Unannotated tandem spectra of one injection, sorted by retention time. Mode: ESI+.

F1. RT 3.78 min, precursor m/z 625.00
77.040 115
84.960 999
91.054 153
96.963 175
97.969 258
105.070 89
107.048 105
112.111 115
116.976 92
122.098 117
135.045 94
136.040 115
140.069 267
149.024 104
201.047 714
202.052 104
229.142 114
265.106 96
279.095 661
280.099 152
283.153 95
295.115 105
301.076 223
347.169 154
362.242 324
363.198 95
436.217 123
437.237 438
438.237 92
451.216 190
465.193 88
477.233 141
493.301 87
496.246 469
497.246 97
518.228 123

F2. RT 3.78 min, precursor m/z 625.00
84.960 999
91.054 158
96.961 169
97.969 272
100.076 81
105.070 106
107.049 95
112.111 113
115.055 78
116.977 125
122.095 95
136.040 99
140.068 226
201.047 706
202.051 83
249.197 80
279.094 756
280.096 129
281.135 91
283.152 85
295.116 108
301.076 199
333.190 135
347.168 153
362.242 340
363.198 77
363.247 78
436.221 82
437.236 765
438.238 130
451.215 277
465.193 100
493.302 112
496.244 540
497.251 104
518.225 129

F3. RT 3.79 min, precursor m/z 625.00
77.040 69
84.960 770
91.055 147
96.961 109
97.969 229
105.071 62
107.051 74
112.112 76
115.054 69
116.977 70
120.081 78
122.098 77
135.044 69
140.068 218
149.024 71
201.047 532
202.049 62
229.143 98
249.196 68
265.104 67
279.095 585
280.098 138
281.141 62
295.115 114
301.077 178
347.170 122
362.242 314
363.196 80
437.236 999
438.241 197
451.216 246
465.195 65
493.301 115
496.245 484
497.249 157
518.227 111

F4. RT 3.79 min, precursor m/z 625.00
77.038 49
84.960 487
91.054 74
96.962 85
97.969 134
100.076 43
107.051 44
112.113 55
115.054 55
116.977 47
133.087 48
135.044 48
140.069 117
201.048 358
209.108 54
229.140 43
249.112 42
249.198 40
279.094 357
280.098 58
283.151 40
295.117 95
301.076 99
323.148 41
333.189 53
347.166 54
362.242 211
363.198 51
437.236 999
438.241 165
451.216 190
465.196 43
493.302 92
496.245 375
497.247 106
518.227 75

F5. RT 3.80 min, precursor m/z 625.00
84.960 407
91.054 80
96.962 67
97.969 104
112.113 48
135.045 42
140.069 93
201.047 275
249.197 40
279.094 271
280.096 50
295.116 76
301.074 60
333.188 48
347.169 54
362.243 170
437.236 999
438.240 202
451.216 186
493.300 65
496.245 303
497.248 92
518.228 63

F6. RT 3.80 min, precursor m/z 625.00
84.960 281
91.055 53
96.962 56
97.969 83
133.086 46
140.068 65
201.047 201
279.095 210
280.097 41
295.116 52
301.076 57
347.168 40
362.242 147
437.236 999
438.239 167
451.216 123
493.298 53
496.245 213
497.247 65

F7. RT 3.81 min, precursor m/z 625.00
84.960 257
91.055 49
96.963 42
97.969 75
140.069 62
201.047 162
249.196 45
279.095 177
333.190 40
347.166 42
362.242 154
437.237 999
438.239 163
451.216 117
496.245 154

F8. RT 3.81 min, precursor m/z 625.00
84.960 209
91.054 43
97.969 63
140.069 52
201.047 156
249.197 57
279.094 154
301.078 44
333.189 54
362.242 161
437.236 999
438.241 191
451.215 84
496.245 108

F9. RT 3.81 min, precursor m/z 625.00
84.960 213
91.055 52
97.970 62
133.087 43
140.068 43
201.047 149
249.197 52
279.094 167
301.076 45
333.188 40
362.242 172
437.236 999
438.240 185
451.216 87
496.246 69

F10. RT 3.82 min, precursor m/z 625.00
84.960 193
97.969 56
201.047 109
279.094 135
362.243 142
437.236 999
438.240 181
451.215 78
496.245 57

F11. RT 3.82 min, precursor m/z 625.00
84.960 178
91.055 46
97.970 55
140.068 45
201.047 109
279.095 115
362.243 106
437.236 999
438.239 194
451.215 67
496.244 47
533.261 53

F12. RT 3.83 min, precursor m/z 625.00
84.960 166
97.969 47
140.069 53
201.047 117
279.094 126
362.242 64
437.236 999
438.239 167
451.215 60
533.261 50

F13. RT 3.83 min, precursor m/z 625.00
84.960 179
91.055 45
97.969 54
140.068 40
201.046 125
279.094 124
437.236 999
438.240 183
451.215 64
496.244 44
533.259 47

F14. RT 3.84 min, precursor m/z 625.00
84.960 175
91.055 42
97.969 55
140.069 50
201.047 117
279.094 122
437.236 999
438.240 179
451.214 61
496.243 56

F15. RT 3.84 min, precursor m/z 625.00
84.960 170
91.054 46
97.970 54
140.069 54
201.046 109
279.095 131
437.236 999
438.239 171
451.216 56
496.246 50

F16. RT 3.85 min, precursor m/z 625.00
84.960 143
91.055 41
201.047 120
279.095 107
437.236 999
438.240 187
451.216 49
496.245 42

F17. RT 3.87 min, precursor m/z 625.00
84.960 120
91.055 41
201.047 85
279.094 93
437.236 999
438.239 181
451.216 77
496.244 94

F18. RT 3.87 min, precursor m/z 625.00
84.960 235
91.055 81
97.969 68
133.088 47
140.068 57
201.047 147
279.095 158
347.122 52
437.236 999
438.240 191
451.216 75
496.246 207
497.248 69
507.316 44

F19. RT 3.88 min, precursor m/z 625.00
77.039 44
84.960 473
91.054 160
96.961 80
97.969 120
103.054 46
107.050 49
112.113 55
120.084 62
137.085 50
140.069 129
149.023 68
150.091 41
192.103 140
195.100 55
201.047 311
202.052 44
229.143 47
253.141 46
279.094 363
280.099 63
281.135 45
301.076 95
323.148 41
347.124 77
347.172 53
408.147 44
437.236 999
438.240 178
443.175 45
451.214 80
496.244 466
497.248 149
507.317 120
518.226 67
619.415 79

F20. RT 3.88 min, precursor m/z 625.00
77.040 108
84.960 999
91.054 337
96.962 181
97.969 299
108.080 106
112.112 126
115.053 86
116.977 107
120.081 135
140.068 275
149.024 137
150.092 149
166.124 86
192.102 453
201.047 685
202.051 111
229.144 88
259.149 103
279.095 743
280.097 110
281.135 101
283.152 87
301.077 190
347.122 103
347.169 119
408.145 89
437.235 937
438.240 169
451.215 96
496.244 851
497.249 275
507.314 280
518.227 198
521.259 109
619.415 177

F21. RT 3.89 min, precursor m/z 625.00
77.038 113
84.961 999
91.055 399
96.962 195
97.969 317
98.961 94
107.049 103
108.081 121
112.113 130
114.093 98
115.055 115
116.978 114
120.081 175
128.063 92
140.069 265
149.024 151
150.092 232
192.103 642
193.107 97
201.047 756
202.052 94
229.144 106
259.153 124
265.145 97
279.096 719
280.096 114
301.077 186
323.149 101
347.165 110
437.237 371
496.245 741
497.251 224
507.315 257
518.229 151
521.257 160
619.415 194

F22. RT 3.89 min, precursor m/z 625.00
77.040 100
84.960 999
91.055 376
96.961 138
97.969 286
98.961 96
106.066 109
107.051 94
108.080 134
112.112 125
114.092 102
120.082 136
134.061 114
140.068 194
149.024 201
149.085 144
150.091 243
166.123 100
192.102 713
193.107 116
201.047 615
202.052 95
229.142 116
259.152 140
279.095 629
280.098 145
301.076 165
437.234 152
496.246 500
497.249 145
505.296 106
507.316 350
508.317 93
518.228 118
521.256 110
619.417 255

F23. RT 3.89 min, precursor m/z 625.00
77.040 102
84.960 999
91.054 400
96.961 138
97.969 298
98.962 98
107.050 112
108.080 138
112.113 132
115.054 105
116.977 91
134.060 150
140.068 284
149.024 224
149.085 165
150.091 314
192.102 959
193.104 112
201.047 644
229.141 93
251.127 101
253.140 94
259.149 97
279.094 675
280.097 120
301.077 218
353.158 95
437.235 109
496.246 372
497.248 146
505.298 93
507.315 358
508.317 111
518.225 140
521.255 203
619.415 266

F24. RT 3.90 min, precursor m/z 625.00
77.039 126
84.960 934
91.054 340
96.961 168
97.969 251
106.066 95
107.074 113
108.080 129
112.112 102
115.054 86
116.977 93
120.081 114
121.028 97
134.060 147
140.068 205
149.025 255
149.082 148
150.092 318
192.103 999
193.105 109
201.047 761
202.052 87
229.142 87
259.152 145
279.095 807
280.098 145
301.076 249
496.244 348
497.251 117
505.300 86
507.316 400
508.319 98
518.228 102
521.258 212
619.416 276
620.420 91

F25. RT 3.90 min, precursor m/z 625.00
77.040 92
84.960 999
91.055 292
96.962 170
97.969 288
98.962 92
106.065 87
107.073 91
108.081 127
112.112 103
115.055 89
128.063 86
134.060 130
135.082 92
140.069 213
149.024 245
149.083 135
150.092 281
192.102 998
193.105 113
201.047 658
229.142 106
249.198 98
259.153 124
279.095 634
280.096 117
301.076 168
459.171 88
496.246 223
497.251 103
507.316 363
508.321 93
518.230 100
521.259 240
619.417 261
620.418 100

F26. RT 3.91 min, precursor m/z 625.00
77.039 89
84.960 880
91.055 293
96.961 147
97.970 270
98.963 92
100.077 85
106.067 94
107.073 84
108.081 172
112.113 112
115.054 104
116.976 93
134.060 151
140.068 225
149.023 198
149.085 195
150.092 362
167.117 85
192.102 999
193.104 113
201.047 519
249.197 125
259.153 121
279.095 658
280.097 105
293.138 81
301.075 154
496.244 270
497.252 115
507.316 491
508.320 127
518.225 83
521.258 245
619.416 298
620.419 88

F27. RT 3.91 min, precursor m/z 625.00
77.040 76
84.960 773
91.054 291
96.962 121
97.969 195
105.070 67
106.066 78
107.075 124
108.081 148
112.113 87
115.055 73
116.976 82
123.080 66
134.061 152
140.068 191
149.024 180
149.083 151
150.092 317
192.102 999
193.107 126
201.046 503
249.196 117
259.151 124
279.094 569
280.096 89
281.139 66
301.075 150
323.149 70
496.244 215
507.315 539
508.319 135
518.227 79
521.258 225
584.439 65
619.415 251
620.420 86

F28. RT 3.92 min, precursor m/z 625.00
84.960 655
91.055 312
96.961 110
97.969 210
106.066 79
107.074 105
108.081 141
112.113 75
114.093 66
115.055 75
116.977 71
120.080 63
134.062 146
140.069 156
149.024 126
149.085 160
150.092 309
192.102 999
193.107 143
201.047 492
249.196 108
259.153 85
279.094 516
280.098 124
281.135 65
295.152 63
301.076 157
496.246 244
497.249 78
507.316 612
508.321 164
518.228 68
520.349 65
521.257 207
619.418 245
620.419 83

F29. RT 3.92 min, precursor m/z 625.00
77.039 73
84.960 637
91.055 342
96.962 122
97.969 191
106.066 85
107.074 89
108.082 156
112.112 69
114.091 64
116.977 80
134.060 156
140.069 165
149.023 76
149.084 142
150.091 319
192.103 999
193.106 110
201.048 476
202.051 62
229.143 87
249.196 77
259.154 113
279.095 504
280.097 101
301.077 126
323.147 66
395.212 66
496.245 254
497.250 71
507.316 540
508.320 123
518.224 82
521.258 207
619.415 233
620.418 77

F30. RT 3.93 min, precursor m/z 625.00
77.038 88
84.960 640
91.055 464
96.962 100
97.969 188
98.962 69
107.074 94
108.081 146
112.112 88
114.092 81
115.054 69
116.977 66
134.061 139
140.069 153
149.024 89
149.085 177
150.092 335
165.072 70
192.102 999
193.105 136
201.047 478
229.143 65
259.153 104
279.094 502
280.098 106
283.151 68
301.076 121
395.211 86
496.245 264
497.248 84
507.317 519
508.318 135
518.227 74
521.256 195
619.416 304
620.420 102

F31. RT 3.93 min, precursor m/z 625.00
77.039 115
84.960 808
91.055 650
96.962 162
97.969 257
105.071 90
107.049 86
107.073 117
108.081 159
112.111 92
114.091 91
134.061 157
140.069 180
149.023 115
149.084 137
150.092 296
165.072 101
192.102 999
193.104 88
201.047 568
229.140 103
259.153 141
279.095 596
280.098 118
301.077 151
395.215 152
459.170 103
496.244 430
497.250 154
507.316 587
508.320 174
518.228 157
521.258 232
584.439 99
619.416 418
620.420 163

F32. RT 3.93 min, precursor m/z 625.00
77.039 120
84.960 999
91.054 859
96.963 180
97.969 292
108.081 129
112.112 132
114.092 134
116.978 140
134.061 134
140.068 272
149.024 146
149.083 115
150.092 235
165.070 123
192.103 839
201.047 665
259.152 156
279.095 771
280.098 134
301.076 177
333.190 117
347.170 123
395.216 234
408.146 129
459.169 151
496.245 834
497.250 258
505.301 111
507.316 722
508.320 180
518.227 281
521.258 340
584.439 127
619.416 683
620.421 221

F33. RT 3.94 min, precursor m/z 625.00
77.039 96
84.960 777
91.055 571
96.962 142
97.969 247
100.076 79
105.071 85
112.112 108
114.091 87
115.055 89
140.068 205
149.023 143
150.092 115
192.102 429
201.048 519
259.153 119
279.094 554
280.099 129
301.075 141
333.188 91
395.217 185
408.146 175
447.183 86
459.170 170
496.245 999
497.250 302
505.301 92
507.318 544
508.318 140
518.227 327
519.230 112
521.259 326
522.263 81
584.440 79
619.417 639
620.419 199

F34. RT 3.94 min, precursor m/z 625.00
84.960 523
91.055 291
96.961 72
97.969 138
109.102 62
112.113 94
114.092 59
115.055 58
123.080 56
140.069 143
149.024 88
150.093 60
170.117 61
192.103 170
201.047 340
229.140 55
235.098 56
259.150 87
279.094 404
301.075 74
333.188 95
347.167 64
395.214 85
408.145 176
459.169 110
496.245 999
497.248 288
507.316 412
508.320 103
518.227 335
519.228 74
521.258 235
522.263 65
584.440 58
619.415 430
620.420 146

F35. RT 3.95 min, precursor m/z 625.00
77.039 48
84.960 432
91.055 185
96.962 71
97.969 129
105.071 45
109.101 46
112.113 55
140.068 113
149.023 78
170.116 56
192.103 67
201.047 303
202.049 50
259.152 69
279.095 334
280.097 64
301.077 81
325.108 62
333.189 90
347.170 68
395.216 72
408.145 171
459.170 86
479.225 67
496.245 999
497.249 251
498.251 52
507.316 350
508.319 84
518.225 303
519.230 70
521.258 235
522.260 48
619.416 308
620.419 113

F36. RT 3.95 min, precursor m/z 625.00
84.960 481
91.055 162
96.961 81
97.969 129
112.113 70
140.069 122
149.024 74
170.117 85
192.103 57
201.047 337
229.140 50
259.152 65
270.205 49
279.095 348
280.097 77
301.076 81
323.148 53
333.190 159
347.168 73
391.193 50
395.217 61
408.146 158
409.148 53
459.171 53
479.222 53
495.241 51
496.245 999
497.247 262
507.315 428
508.319 108
518.228 322
519.231 80
521.256 289
522.262 78
619.415 335
620.418 128

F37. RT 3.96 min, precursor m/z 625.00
77.039 87
84.960 696
91.055 208
96.960 101
97.969 199
105.070 78
109.102 90
112.112 74
114.092 77
116.977 83
120.080 68
123.081 73
140.069 182
149.024 90
170.117 85
201.047 439
229.142 77
259.153 104
279.095 559
280.098 86
301.075 126
333.190 243
347.167 86
391.195 91
395.215 73
408.145 181
496.244 999
497.248 300
507.316 745
508.318 216
518.228 316
519.229 96
521.258 483
522.263 86
619.415 459
620.419 139

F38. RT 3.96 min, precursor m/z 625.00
84.960 817
91.055 231
96.962 139
97.969 234
105.071 86
109.101 79
112.113 92
114.091 82
116.976 92
117.071 80
120.081 81
140.069 200
149.023 103
170.119 99
201.047 553
229.142 79
251.127 79
259.152 85
279.094 572
280.099 132
301.077 167
333.190 311
347.169 116
391.192 109
408.145 150
458.255 129
495.243 108
496.245 774
497.249 242
507.316 999
508.319 229
518.226 240
521.258 422
522.258 91
619.415 629
620.419 201

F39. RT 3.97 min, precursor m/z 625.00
77.040 72
84.960 683
91.055 179
96.961 107
97.969 188
105.071 80
112.113 80
114.092 65
115.054 69
116.977 68
123.082 66
140.070 159
149.024 63
184.135 63
201.048 524
229.140 72
259.151 68
279.095 491
280.097 87
301.075 115
321.095 82
333.190 308
347.167 118
391.196 84
395.217 63
408.144 67
458.255 151
495.242 81
496.243 456
497.249 131
507.316 999
508.319 250
518.226 112
521.258 247
619.416 539
620.420 197

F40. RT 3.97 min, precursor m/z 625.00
77.039 79
84.960 719
91.055 184
96.962 104
97.970 227
98.963 70
112.114 112
114.092 88
115.054 84
140.069 177
196.112 79
201.047 490
251.128 75
259.153 73
279.095 545
280.099 96
301.077 131
321.096 87
333.189 286
347.169 112
391.194 93
395.215 96
408.253 82
458.254 154
480.241 80
481.260 85
495.243 103
496.245 288
497.248 83
507.316 999
508.318 255
518.227 80
521.260 149
584.443 81
619.416 501
620.420 161

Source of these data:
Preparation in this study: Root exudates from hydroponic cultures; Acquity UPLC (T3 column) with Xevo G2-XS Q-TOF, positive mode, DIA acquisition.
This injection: method: UPLC T3 column, positive mode, Q-TOF DIA; run type: pooled QC
Dataset: CoverCrop RootExudates LCMS/MS DIA
